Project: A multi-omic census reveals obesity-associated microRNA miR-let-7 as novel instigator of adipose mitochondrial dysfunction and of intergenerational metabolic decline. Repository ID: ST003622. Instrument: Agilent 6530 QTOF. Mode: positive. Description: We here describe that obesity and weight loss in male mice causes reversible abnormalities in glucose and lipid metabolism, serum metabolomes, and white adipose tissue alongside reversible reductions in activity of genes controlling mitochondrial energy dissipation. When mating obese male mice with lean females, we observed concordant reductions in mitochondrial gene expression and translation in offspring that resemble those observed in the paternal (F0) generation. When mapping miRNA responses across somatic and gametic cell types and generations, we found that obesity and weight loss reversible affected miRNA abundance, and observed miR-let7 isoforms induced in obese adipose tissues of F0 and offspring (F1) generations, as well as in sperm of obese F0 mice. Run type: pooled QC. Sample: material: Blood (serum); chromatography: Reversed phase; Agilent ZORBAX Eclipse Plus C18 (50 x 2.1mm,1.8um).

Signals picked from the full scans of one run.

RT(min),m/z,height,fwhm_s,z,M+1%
1.01,147.114,9.8e3,3,-,-
1.01,104.070,6.1e3,4,-,-
1.01,138.053,5.9e3,3,-,-
1.03,187.058,7.8e3,3,-,-
1.03,257.075,6.8e3,3,-,-
1.04,249.149,4.4e4,2,1,12
1.04,366.223,7.8e3,2,1,18
1.04,265.137,7.7e3,2,1,15
1.04,144.066,6.2e3,4,-,-
1.06,176.163,6.9e3,3,-,-
1.06,180.122,6.7e3,3,1,12
1.06,147.109,6.7e3,20,-,-
1.06,164.923,7.0e3,10,-,-
1.06,190.144,6.4e3,3,1,23
1.07,231.047,7.8e3,3,-,-
1.07,225.034,6.0e3,10,-,-
1.08,64.017,3.9e4,20,-,-
1.10,392.034,1.9e4,3,1,16
1.10,348.070,5.2e4,4,1,14
1.10,370.052,3.8e4,3,1,12
1.10,449.992,8.6e3,3,1,15
1.11,229.118,8.2e3,3,1,13
1.13,244.093,1.8e4,3,-,-
1.13,266.075,1.8e4,3,1,14
1.13,112.051,1.4e4,3,1,7
1.13,203.138,7.9e3,2,1,12
1.13,487.177,6.8e3,2,1,29
1.13,136.060,8.1e3,3,-,-
1.16,178.993,2.7e4,3,1,5
1.16,364.065,1.4e4,4,1,16
1.16,200.975,8.8e3,3,-,-
1.16,132.987,1.7e4,3,1,4
1.16,386.046,1.0e4,4,1,17
1.17,160.134,5.8e5,2,1,9
1.18,219.097,7.6e3,3,1,17
1.18,189.124,7.0e3,2,-,-
1.20,118.087,1.8e6,3,1,6
1.20,72.082,4.9e5,3,1,5
1.20,162.051,1.4e4,2,1,10
1.21,171.074,1.8e4,4,1,11
1.21,149.092,1.4e4,4,1,10
1.21,140.068,9.2e3,5,1,10
1.21,148.096,9.7e3,3,-,-
1.22,130.086,4.5e4,3,1,8
1.22,267.059,7.5e3,5,-,-
1.23,162.112,2.4e4,7,1,9
1.23,134.081,5.1e4,4,1,7
1.23,190.993,1.2e4,4,-,-
1.25,156.063,1.2e5,4,1,6
1.25,155.043,3.4e4,4,-,-
1.25,133.062,2.3e4,4,-,-
1.25,115.050,9.9e3,4,-,-
1.26,280.139,3.9e4,4,1,13
1.26,302.121,1.2e4,4,1,17
1.26,262.128,1.1e4,4,1,17
1.27,455.188,3.2e4,2,1,22
1.27,112.051,2.7e4,2,-,-
1.27,228.098,1.1e4,2,-,-
1.27,250.080,8.4e3,2,-,-
1.27,139.050,1.0e4,2,-,-
1.28,211.069,1.1e4,4,1,9
1.29,168.065,2.8e4,2,-,-
1.29,150.055,1.3e4,2,-,-
1.30,162.014,6.4e3,3,-,-
1.31,192.159,2.3e4,2,1,12
1.31,118.049,7.7e3,3,1,12
1.31,76.040,6.9e3,2,-,-
1.32,226.104,1.2e4,2,-,-
1.33,204.124,1.7e6,2,1,10
1.33,407.238,1.9e4,1,1,20
1.33,123.080,1.9e4,1,1,10
1.33,213.000,9.8e3,2,-,-
1.33,145.050,9.3e3,3,-,-
1.33,403.011,8.6e3,3,1,19
1.33,248.977,6.1e3,3,-,-
1.33,169.036,2.1e5,2,1,7
1.33,381.028,1.2e4,2,1,20
1.33,191.018,9.9e3,2,1,12
1.33,85.029,6.6e3,3,-,-
1.33,549.055,5.8e3,2,-,-
1.34,253.046,2.0e4,2,-,-
1.34,308.033,2.3e4,2,1,7
1.34,330.016,2.1e4,2,1,9
1.34,308.087,1.3e4,2,-,-
1.34,157.011,7.8e3,2,-,-
1.34,275.028,5.9e3,2,-,-
1.35,123.057,5.4e4,1,1,8
1.35,303.031,6.7e3,2,-,-
1.36,556.138,1.2e4,2,1,30
1.36,182.042,1.2e4,2,-,-
1.36,135.005,2.4e4,3,-,-
1.36,278.573,1.8e4,2,2,28
1.37,150.059,9.0e5,2,1,6
1.37,159.028,9.9e4,2,-,-
1.37,133.032,9.3e4,2,1,7
1.37,104.054,6.2e4,2,1,7
1.37,295.066,4.3e4,2,1,14
1.37,286.097,2.3e4,2,1,14
1.37,56.050,1.7e4,2,-,-
1.37,113.021,1.4e4,3,-,-
